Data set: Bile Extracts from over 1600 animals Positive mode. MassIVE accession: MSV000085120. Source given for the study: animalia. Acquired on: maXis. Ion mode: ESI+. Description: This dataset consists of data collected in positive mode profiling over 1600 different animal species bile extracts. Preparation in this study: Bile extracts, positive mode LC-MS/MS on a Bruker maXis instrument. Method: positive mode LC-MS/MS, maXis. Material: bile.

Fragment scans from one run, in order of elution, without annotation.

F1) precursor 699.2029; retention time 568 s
<pre>
(699.198, 100)
(226.954, 15)
(355.068, 9)
(299.060, 9)
(697.168, 8)
(560.501, 8)
(225.032, 7)
(158.963, 7)
(561.501, 4)
(223.068, 4)
(226.044, 4)
(359.022, 4)
(696.223, 4)
(357.037, 4)
(285.008, 4)
(599.146, 3)
(356.057, 3)
(162.060, 3)
(146.981, 3)
(421.004, 3)
(291.122, 3)
(429.088, 3)
</pre>

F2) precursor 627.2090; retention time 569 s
<pre>
(301.141, 100)
(302.143, 15)
(349.056, 13)
(561.509, 7)
(158.962, 6)
(216.922, 6)
(625.179, 6)
(303.148, 5)
(226.945, 5)
(301.046, 5)
(158.938, 4)
(560.493, 4)
</pre>

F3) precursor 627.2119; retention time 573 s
<pre>
(301.138, 100)
(302.140, 30)
(226.947, 16)
(349.060, 15)
(562.511, 14)
(216.926, 11)
(349.011, 10)
(350.070, 8)
(624.641, 8)
(625.182, 7)
(302.070, 6)
(226.913, 6)
(421.226, 4)
(216.895, 4)
(158.959, 4)
(184.887, 4)
</pre>

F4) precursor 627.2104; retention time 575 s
<pre>
(301.139, 100)
(302.143, 23)
(349.061, 15)
(562.523, 10)
(226.950, 9)
(216.922, 9)
(158.962, 8)
(560.499, 7)
(218.924, 6)
(561.523, 5)
(270.971, 4)
(302.102, 4)
</pre>

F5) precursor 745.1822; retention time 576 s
<pre>
(745.184, 100)
(200.954, 7)
(743.184, 3)
(270.980, 3)
(158.961, 3)
(226.953, 2)
(336.915, 2)
(223.064, 2)
(135.005, 2)
(299.064, 2)
(361.283, 1)
(705.157, 1)
(301.062, 1)
(359.014, 1)
(184.058, 1)
(218.916, 1)
(300.037, 1)
(356.078, 1)
(216.924, 1)
(360.013, 1)
(377.254, 1)
(649.375, 1)
</pre>

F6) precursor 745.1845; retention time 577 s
<pre>
(745.187, 100)
(200.955, 10)
(743.161, 5)
(270.971, 5)
(226.952, 4)
(743.216, 3)
(225.057, 3)
(421.215, 3)
(158.959, 2)
(227.032, 2)
(336.933, 2)
(218.924, 2)
(705.147, 2)
(300.062, 2)
(431.092, 2)
(355.070, 1)
(321.141, 1)
(690.499, 1)
(168.058, 1)
(689.513, 1)
(204.998, 1)
(216.911, 1)
</pre>

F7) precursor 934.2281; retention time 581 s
<pre>
(931.228, 100)
(932.227, 74)
(930.232, 65)
(934.219, 21)
(930.126, 8)
(226.952, 6)
(866.656, 5)
(931.764, 4)
(929.226, 4)
</pre>

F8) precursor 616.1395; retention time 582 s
<pre>
(616.140, 100)
(357.063, 17)
(241.092, 12)
(356.070, 11)
(301.059, 10)
(239.095, 9)
(358.063, 8)
(167.053, 7)
(240.096, 7)
(300.059, 6)
(285.008, 6)
(305.016, 6)
(359.060, 5)
(287.009, 5)
(242.088, 5)
(286.010, 5)
(375.076, 5)
(302.058, 4)
(299.052, 4)
(303.035, 4)
(283.047, 4)
(421.987, 4)
</pre>

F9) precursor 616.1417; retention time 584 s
<pre>
(616.140, 100)
(357.061, 17)
(241.092, 16)
(239.097, 15)
(358.067, 15)
(359.063, 12)
(301.061, 12)
(356.072, 11)
(168.059, 10)
(240.093, 10)
(287.008, 9)
(167.055, 9)
(300.062, 8)
(288.011, 8)
(299.060, 7)
(305.017, 7)
(420.992, 6)
(286.014, 6)
(355.064, 6)
(169.054, 5)
(302.058, 5)
(285.010, 5)
</pre>

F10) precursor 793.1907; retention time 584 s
<pre>
(793.189, 100)
(665.518, 5)
(226.950, 4)
(765.148, 3)
(767.158, 3)
(666.541, 3)
(167.055, 3)
(216.916, 2)
(666.502, 2)
(184.075, 2)
(299.062, 2)
(790.224, 2)
(769.177, 2)
(766.162, 2)
(355.073, 2)
(768.168, 1)
(665.441, 1)
(158.961, 1)
(388.859, 1)
(791.548, 1)
(450.985, 1)
(666.415, 1)
</pre>

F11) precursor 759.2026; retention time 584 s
<pre>
(759.201, 100)
(226.955, 6)
(216.920, 5)
(691.543, 5)
(299.054, 3)
(757.164, 3)
(200.959, 2)
(225.044, 2)
(692.525, 2)
(691.493, 2)
(757.236, 2)
(227.040, 2)
(355.052, 2)
(692.498, 2)
(158.965, 2)
(352.896, 2)
(535.169, 2)
(479.499, 2)
(224.065, 1)
(756.254, 1)
(184.066, 1)
(689.508, 1)
</pre>

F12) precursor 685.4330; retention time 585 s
<pre>
(685.433, 100)
</pre>

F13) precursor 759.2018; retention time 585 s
<pre>
(759.201, 100)
(226.950, 24)
(691.535, 18)
(216.922, 12)
(535.173, 9)
(757.164, 7)
(691.470, 7)
(692.527, 6)
(691.400, 6)
(757.208, 6)
(693.534, 5)
(352.886, 5)
(227.952, 5)
(225.044, 4)
(186.884, 4)
(620.518, 4)
(158.961, 4)
(552.324, 4)
(596.487, 4)
(226.897, 4)
(564.443, 4)
(218.921, 4)
</pre>

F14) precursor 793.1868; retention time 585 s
<pre>
(793.188, 100)
(226.952, 25)
(607.387, 13)
(158.960, 12)
(495.260, 11)
(665.463, 7)
(666.509, 7)
(135.001, 7)
(184.067, 7)
(299.067, 7)
(790.227, 7)
(226.924, 6)
(765.169, 6)
(301.067, 6)
(791.211, 5)
(132.113, 5)
(551.245, 5)
(685.458, 5)
(130.162, 5)
(115.056, 5)
(218.914, 5)
(790.567, 5)
</pre>

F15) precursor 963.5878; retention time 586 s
<pre>
(685.434, 100)
(686.439, 51)
(301.140, 38)
(299.183, 27)
(687.437, 13)
(299.129, 8)
(300.186, 8)
(226.950, 6)
(302.148, 5)
</pre>

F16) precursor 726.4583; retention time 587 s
<pre>
(685.431, 100)
(686.434, 45)
(687.439, 10)
</pre>

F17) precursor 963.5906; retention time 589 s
<pre>
(685.437, 100)
(301.141, 42)
(686.439, 41)
(299.177, 19)
(687.441, 19)
(226.951, 8)
(302.139, 5)
(685.228, 5)
(824.663, 4)
</pre>

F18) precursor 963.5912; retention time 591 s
<pre>
(685.435, 100)
(686.440, 45)
(301.142, 39)
(299.183, 17)
(226.951, 13)
(685.305, 12)
(687.446, 9)
(302.148, 8)
(893.745, 5)
(300.178, 4)
(299.117, 4)
(216.921, 4)
</pre>

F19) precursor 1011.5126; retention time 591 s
<pre>
(685.434, 100)
(686.441, 50)
(687.428, 12)
(226.954, 10)
(349.057, 10)
(685.266, 8)
(362.928, 6)
(352.893, 5)
(226.919, 5)
</pre>

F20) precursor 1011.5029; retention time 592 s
<pre>
(685.434, 100)
(686.439, 47)
(686.382, 22)
(687.423, 18)
(226.948, 18)
(685.317, 9)
(216.919, 8)
(685.222, 6)
(294.935, 6)
(352.886, 6)
(686.271, 5)
(362.930, 5)
(227.970, 5)
(686.328, 5)
</pre>

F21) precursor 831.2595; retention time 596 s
<pre>
(226.952, 100)
(609.185, 98)
(610.136, 49)
(610.179, 46)
(216.924, 44)
(352.894, 42)
(299.060, 41)
(355.065, 35)
(371.098, 30)
(373.086, 28)
(184.081, 25)
(158.965, 25)
(245.072, 23)
(218.919, 21)
(285.018, 21)
(648.642, 21)
(167.053, 21)
(359.011, 20)
(300.062, 20)
(420.894, 19)
(223.063, 19)
(559.499, 19)
</pre>

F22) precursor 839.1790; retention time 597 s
<pre>
(839.181, 100)
(226.954, 30)
(355.074, 8)
(357.074, 8)
(362.927, 7)
(294.932, 7)
(158.967, 6)
(430.910, 6)
(373.103, 5)
(301.064, 5)
(299.065, 5)
(225.047, 5)
(359.018, 4)
(216.920, 4)
(836.282, 4)
(224.072, 3)
(835.282, 3)
(300.056, 3)
(430.078, 3)
(191.068, 3)
(298.073, 3)
(270.982, 3)
</pre>

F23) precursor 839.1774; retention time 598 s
<pre>
(839.177, 100)
(226.954, 12)
(355.073, 6)
(357.066, 5)
(300.058, 5)
(223.063, 5)
(356.070, 4)
(359.031, 4)
(299.055, 3)
(362.921, 3)
(301.052, 3)
(371.099, 3)
(358.060, 2)
(430.909, 2)
(158.964, 2)
(225.053, 2)
(373.090, 2)
(372.100, 2)
(285.004, 1)
(374.079, 1)
(162.054, 1)
(613.199, 1)
</pre>

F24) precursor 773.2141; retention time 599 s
<pre>
(773.215, 100)
(226.953, 99)
(362.927, 20)
(771.219, 16)
(158.965, 16)
(294.936, 12)
(226.907, 7)
(705.539, 6)
(200.960, 6)
(227.958, 6)
(430.920, 5)
(409.223, 5)
(284.978, 4)
(299.112, 4)
(352.894, 4)
(407.195, 4)
</pre>

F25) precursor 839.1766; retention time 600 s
<pre>
(839.177, 100)
(226.953, 8)
(355.068, 5)
(357.071, 4)
(299.056, 4)
(356.069, 3)
(285.009, 3)
(223.065, 3)
(300.059, 3)
(359.026, 2)
(360.029, 2)
(225.048, 2)
(362.929, 2)
(372.103, 2)
(362.032, 2)
(158.963, 2)
(371.094, 2)
(361.027, 1)
(373.084, 1)
(430.907, 1)
(301.050, 1)
(294.941, 1)
</pre>

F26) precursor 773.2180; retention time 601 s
<pre>
(226.951, 100)
(773.222, 71)
(158.963, 30)
(771.170, 12)
(362.927, 10)
(294.931, 7)
(430.838, 7)
(771.251, 7)
(356.054, 7)
(227.954, 7)
(225.027, 6)
(359.042, 5)
(640.561, 5)
(200.955, 5)
(430.925, 5)
(215.176, 5)
(282.076, 5)
(619.425, 5)
(436.087, 5)
(224.049, 5)
(360.029, 5)
</pre>

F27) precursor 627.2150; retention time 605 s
<pre>
(301.142, 100)
(302.144, 26)
(349.063, 23)
(226.952, 17)
(216.922, 16)
(158.966, 7)
(303.140, 7)
(350.054, 6)
(200.950, 5)
(341.356, 5)
(301.080, 5)
(299.202, 4)
(217.077, 4)
(136.005, 4)
</pre>

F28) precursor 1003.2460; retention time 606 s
<pre>
(1003.244, 100)
(355.069, 11)
(356.070, 9)
(226.954, 8)
(299.062, 6)
(359.034, 5)
(430.085, 4)
(371.094, 4)
(357.069, 4)
(360.023, 4)
(361.016, 4)
(300.057, 4)
(167.062, 4)
(226.920, 3)
(239.095, 2)
(447.087, 2)
(158.966, 2)
(430.894, 2)
(373.078, 2)
(431.082, 2)
(372.102, 2)
(270.967, 2)
</pre>

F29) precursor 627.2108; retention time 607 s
<pre>
(301.137, 100)
(349.060, 21)
(158.959, 19)
(226.949, 15)
(302.135, 15)
(216.924, 11)
(350.069, 10)
(218.918, 8)
(624.613, 7)
(165.092, 6)
(349.003, 6)
(348.966, 5)
(353.894, 4)
(625.493, 4)
(373.085, 4)
(392.225, 4)
(582.977, 4)
(625.223, 4)
(299.191, 4)
</pre>

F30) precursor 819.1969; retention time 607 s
<pre>
(819.202, 100)
(817.197, 20)
(226.952, 7)
(817.054, 4)
(216.926, 3)
(158.959, 3)
(685.411, 3)
(693.561, 2)
(355.073, 2)
(357.078, 2)
(668.516, 2)
(816.991, 2)
(391.114, 2)
(225.042, 2)
(684.523, 2)
(236.010, 2)
(686.457, 2)
(185.069, 2)
(135.006, 2)
(200.954, 2)
(300.041, 2)
(576.763, 2)
</pre>

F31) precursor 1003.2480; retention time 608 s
<pre>
(1003.247, 100)
(226.951, 12)
(355.062, 9)
(299.055, 6)
(359.027, 5)
(225.050, 4)
(373.092, 4)
(357.063, 4)
(356.076, 4)
(361.032, 4)
(430.094, 3)
(223.063, 3)
(371.107, 3)
(375.081, 3)
(431.094, 3)
(372.101, 2)
(429.083, 2)
(158.966, 2)
(355.021, 2)
(360.012, 2)
(445.126, 2)
(303.020, 2)
</pre>

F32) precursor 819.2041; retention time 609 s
<pre>
(819.208, 100)
(817.191, 18)
(226.946, 13)
(817.154, 10)
(184.080, 6)
(216.927, 5)
(686.600, 5)
(301.149, 4)
(685.450, 4)
(693.546, 4)
(817.257, 4)
(218.918, 4)
(686.420, 4)
(483.512, 4)
(158.961, 3)
(162.055, 3)
(416.046, 3)
(537.392, 3)
</pre>

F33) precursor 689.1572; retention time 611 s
<pre>
(689.157, 100)
(361.024, 12)
(359.025, 7)
(360.027, 6)
(239.095, 6)
(431.085, 5)
(357.067, 5)
(167.055, 5)
(225.041, 5)
(240.097, 3)
(430.087, 3)
(355.069, 3)
(356.071, 3)
(241.094, 3)
(686.440, 3)
(362.025, 3)
(300.058, 3)
(429.092, 2)
(227.037, 2)
(685.444, 2)
(299.058, 2)
(358.065, 2)
</pre>

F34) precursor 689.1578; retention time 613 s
<pre>
(689.158, 100)
(361.026, 8)
(359.026, 6)
(360.028, 5)
(239.096, 4)
(167.058, 4)
(357.067, 3)
(225.045, 3)
(431.085, 3)
(355.069, 2)
(241.094, 2)
(362.029, 2)
(356.068, 2)
(240.096, 2)
(301.059, 2)
(430.087, 2)
(226.045, 2)
(299.062, 2)
(429.088, 2)
(227.041, 2)
(686.444, 1)
(285.004, 1)
</pre>

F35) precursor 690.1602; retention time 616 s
<pre>
(690.160, 100)
(360.031, 10)
(361.025, 9)
(167.056, 7)
(357.061, 6)
(362.026, 6)
(359.022, 5)
(225.043, 5)
(239.093, 4)
(301.052, 4)
(240.090, 4)
(227.042, 4)
(226.951, 4)
(432.093, 3)
(686.434, 3)
(169.046, 3)
(358.068, 3)
(431.081, 3)
(355.068, 3)
(285.004, 3)
(363.026, 3)
(687.433, 3)
</pre>

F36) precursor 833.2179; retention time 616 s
<pre>
(833.219, 100)
(831.219, 11)
(831.169, 10)
(226.956, 7)
(301.141, 4)
(831.290, 4)
(355.061, 3)
(158.968, 3)
(693.540, 3)
(226.927, 3)
(831.076, 3)
(270.984, 3)
(694.532, 3)
(218.924, 2)
(653.522, 2)
(123.120, 2)
(357.073, 2)
(167.061, 2)
(429.068, 2)
(225.042, 2)
(224.058, 2)
(766.449, 2)
</pre>

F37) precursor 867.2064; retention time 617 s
<pre>
(867.206, 100)
(226.950, 8)
(864.679, 4)
(158.965, 4)
(216.931, 2)
(301.068, 2)
(840.197, 2)
(339.164, 2)
(200.960, 2)
(356.073, 2)
(357.056, 2)
(227.946, 1)
(300.066, 1)
(255.999, 1)
</pre>

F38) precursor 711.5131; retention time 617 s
<pre>
(643.531, 100)
(644.533, 42)
(355.058, 18)
(226.951, 18)
(645.532, 15)
(158.965, 13)
(643.406, 12)
(645.503, 10)
(356.074, 7)
(200.959, 7)
(299.064, 7)
(193.094, 7)
(300.078, 6)
(644.352, 6)
(357.074, 6)
(167.062, 6)
(176.056, 6)
(373.084, 6)
(235.038, 6)
(644.402, 6)
(226.040, 5)
(218.920, 5)
</pre>

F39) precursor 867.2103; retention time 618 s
<pre>
(867.211, 100)
(226.956, 7)
(839.180, 2)
(135.007, 2)
(864.673, 2)
(299.065, 2)
(241.076, 2)
(175.049, 2)
(839.121, 2)
(840.150, 2)
(355.069, 2)
(865.609, 2)
(865.697, 1)
(359.037, 1)
(356.055, 1)
(865.182, 1)
(863.527, 1)
(864.245, 1)
(158.957, 1)
(430.918, 1)
(839.270, 1)
(315.154, 1)
</pre>

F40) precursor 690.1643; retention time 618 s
<pre>
(690.158, 100)
(361.025, 17)
(225.038, 14)
(167.058, 11)
(226.951, 10)
(360.027, 10)
(686.440, 8)
(241.096, 8)
(359.023, 8)
(239.094, 7)
(226.041, 7)
(431.086, 7)
(216.921, 7)
(301.058, 7)
(355.071, 7)
(432.089, 7)
(363.025, 7)
(357.061, 7)
(362.027, 6)
(356.072, 6)
(433.087, 5)
(158.966, 5)
</pre>

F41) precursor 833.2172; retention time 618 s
<pre>
(833.221, 100)
(226.943, 16)
(831.212, 13)
(184.082, 7)
(652.606, 6)
(693.550, 6)
(270.971, 5)
(527.412, 5)
(311.265, 5)
(355.054, 5)
(777.620, 4)
</pre>

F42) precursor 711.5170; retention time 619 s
<pre>
(643.531, 100)
(644.535, 31)
(226.956, 12)
(645.544, 11)
(355.074, 10)
(645.509, 8)
(644.454, 8)
(216.924, 7)
(200.947, 7)
(225.052, 6)
(644.365, 5)
(528.465, 5)
(355.027, 5)
(528.315, 4)
</pre>

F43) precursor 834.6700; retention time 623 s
<pre>
(834.679, 100)
(226.954, 29)
(430.917, 9)
(832.661, 9)
(831.194, 7)
(832.188, 5)
(362.924, 5)
(294.928, 4)
(216.920, 4)
(218.904, 3)
(831.270, 3)
(652.602, 3)
(696.569, 3)
(832.971, 3)
(695.553, 3)
(120.959, 3)
(698.536, 3)
(341.022, 2)
(491.955, 2)
(832.095, 2)
(643.552, 2)
</pre>

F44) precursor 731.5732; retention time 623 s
<pre>
(247.145, 100)
(248.147, 23)
(191.080, 20)
(226.950, 12)
(158.965, 11)
(687.450, 7)
(165.088, 7)
(219.151, 6)
(294.936, 6)
(134.998, 5)
(247.073, 5)
(401.318, 5)
(565.462, 5)
(665.508, 4)
(111.114, 4)
(218.930, 4)
(369.331, 4)
</pre>

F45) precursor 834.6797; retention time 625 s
<pre>
(834.678, 100)
(226.952, 15)
(832.656, 4)
(158.964, 4)
(832.246, 3)
(652.601, 2)
(362.926, 2)
(200.953, 2)
(831.164, 2)
(832.575, 2)
(294.947, 2)
(831.227, 2)
(430.915, 2)
(161.131, 2)
(302.130, 1)
(654.596, 1)
(696.543, 1)
(294.890, 1)
(134.978, 1)
(139.148, 1)
</pre>

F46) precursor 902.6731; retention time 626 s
<pre>
(834.678, 100)
(835.682, 49)
(836.686, 21)
(226.949, 18)
(837.677, 5)
(216.916, 5)
(362.918, 5)
(158.971, 4)
</pre>

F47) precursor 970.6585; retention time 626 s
<pre>
(834.684, 100)
(835.685, 53)
(226.955, 34)
(836.693, 16)
(834.565, 10)
(836.611, 10)
(158.965, 9)
(362.894, 9)
(834.480, 7)
(430.907, 7)
(106.963, 6)
(216.903, 5)
(835.539, 4)
</pre>

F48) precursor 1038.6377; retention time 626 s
<pre>
(834.681, 100)
(835.678, 58)
(226.952, 32)
(856.673, 14)
(430.911, 13)
(856.616, 12)
(158.967, 12)
(834.572, 11)
(836.680, 11)
(336.922, 10)
(362.924, 10)
(294.943, 9)
(837.683, 9)
(836.571, 7)
(226.926, 7)
(835.564, 7)
(695.498, 6)
(309.036, 6)
(856.509, 6)
(140.059, 5)
</pre>

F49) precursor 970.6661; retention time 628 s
<pre>
(834.674, 100)
(835.679, 51)
(226.951, 41)
(836.681, 20)
(158.964, 19)
(362.913, 16)
(430.906, 15)
(834.563, 14)
(294.932, 11)
(216.912, 10)
(218.921, 10)
(406.957, 9)
(498.879, 7)
(898.255, 7)
(834.430, 7)
(327.048, 6)
(968.237, 6)
(901.655, 6)
(283.157, 6)
(422.878, 6)
(652.578, 6)
(425.119, 5)
</pre>

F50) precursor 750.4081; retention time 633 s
<pre>
(709.375, 100)
(711.374, 77)
(710.385, 57)
(712.382, 19)
(226.950, 10)
(711.300, 9)
(709.245, 7)
(710.259, 6)
(158.959, 5)
(270.981, 5)
(713.377, 5)
(135.005, 5)
(712.243, 5)
(184.073, 5)
(693.341, 4)
(678.595, 4)
(710.213, 4)
</pre>

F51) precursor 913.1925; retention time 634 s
<pre>
(913.193, 100)
(226.952, 20)
(357.064, 10)
(356.072, 9)
(299.076, 8)
(355.058, 8)
(225.045, 7)
(360.030, 6)
(158.966, 5)
(223.059, 5)
(300.073, 5)
(359.022, 5)
(299.048, 5)
(200.959, 5)
(362.018, 4)
(375.092, 4)
(354.952, 4)
(430.914, 4)
(167.040, 3)
(551.453, 3)
(294.942, 3)
(285.003, 3)
</pre>

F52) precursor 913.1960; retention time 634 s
<pre>
(913.197, 100)
(226.955, 14)
(355.074, 6)
(299.057, 6)
(357.067, 5)
(225.043, 5)
(158.965, 5)
(356.060, 4)
(300.055, 4)
(223.061, 4)
(430.083, 4)
(371.084, 3)
(357.038, 3)
(373.090, 3)
(301.063, 3)
(846.690, 3)
(375.071, 3)
(225.067, 3)
(372.096, 3)
(359.013, 2)
(303.012, 2)
(431.078, 2)
</pre>

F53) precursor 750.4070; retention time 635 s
<pre>
(709.379, 100)
(710.385, 48)
(711.368, 36)
(711.394, 35)
(712.385, 17)
(226.942, 13)
(616.513, 8)
(158.963, 7)
(218.902, 6)
(693.342, 6)
(653.307, 6)
(709.223, 6)
(616.575, 6)
(135.001, 6)
(447.899, 6)
(270.973, 5)
(294.946, 5)
(243.943, 5)
(711.267, 5)
(216.908, 5)
(293.979, 5)
(299.062, 5)
</pre>

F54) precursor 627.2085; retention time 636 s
<pre>
(301.138, 100)
(349.064, 23)
(226.952, 18)
(302.146, 15)
(216.924, 13)
(218.915, 9)
(200.955, 5)
(624.030, 4)
(158.970, 4)
(310.316, 4)
(301.070, 4)
</pre>

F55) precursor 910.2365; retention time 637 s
<pre>
(355.065, 100)
(359.026, 67)
(226.952, 63)
(299.062, 48)
(356.072, 43)
(223.064, 41)
(371.105, 39)
(373.074, 35)
(357.059, 34)
(300.062, 33)
(360.020, 31)
(299.036, 29)
(285.007, 28)
(158.968, 27)
(362.916, 24)
(430.083, 23)
(294.926, 19)
(225.037, 17)
(445.120, 17)
(429.087, 16)
(361.036, 16)
(430.913, 16)
</pre>

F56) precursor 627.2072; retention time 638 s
<pre>
(301.137, 100)
(226.953, 20)
(302.133, 15)
(218.920, 10)
(349.043, 9)
(158.967, 6)
(216.921, 5)
(162.981, 4)
(264.236, 4)
(311.286, 4)
(299.186, 4)
(352.903, 4)
</pre>

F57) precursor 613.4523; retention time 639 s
<pre>
(245.112, 100)
(613.461, 16)
(246.118, 16)
(270.973, 5)
(135.001, 5)
</pre>

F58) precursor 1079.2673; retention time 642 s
<pre>
(1079.267, 100)
(1077.268, 92)
(226.951, 17)
(158.966, 5)
(372.101, 4)
(355.061, 4)
</pre>

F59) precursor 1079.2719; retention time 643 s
<pre>
(1077.271, 100)
(1079.275, 88)
(226.954, 6)
</pre>

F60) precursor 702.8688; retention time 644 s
<pre>
(226.954, 100)
(294.938, 15)
(158.964, 15)
(135.006, 5)
(226.895, 4)
</pre>

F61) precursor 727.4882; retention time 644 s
<pre>
(727.484, 100)
(685.437, 28)
(686.448, 17)
(686.386, 11)
(725.456, 9)
(226.956, 6)
(687.443, 5)
(685.291, 5)
(135.008, 4)
(295.121, 4)
(725.319, 4)
(657.531, 4)
(317.213, 4)
</pre>

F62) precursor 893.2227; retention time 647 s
<pre>
(893.224, 100)
(891.199, 14)
(226.952, 7)
(891.126, 6)
(216.927, 4)
(294.949, 3)
(241.964, 3)
(301.149, 3)
(347.958, 3)
(489.149, 3)
(824.620, 3)
(285.028, 3)
(299.065, 3)
(387.233, 3)
(824.475, 3)
</pre>

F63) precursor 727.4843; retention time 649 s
<pre>
(727.485, 100)
(685.436, 11)
(686.429, 6)
(226.952, 4)
(687.460, 4)
(270.971, 3)
(725.443, 3)
(357.221, 2)
(185.989, 2)
(251.017, 2)
(641.377, 2)
(247.226, 2)
</pre>
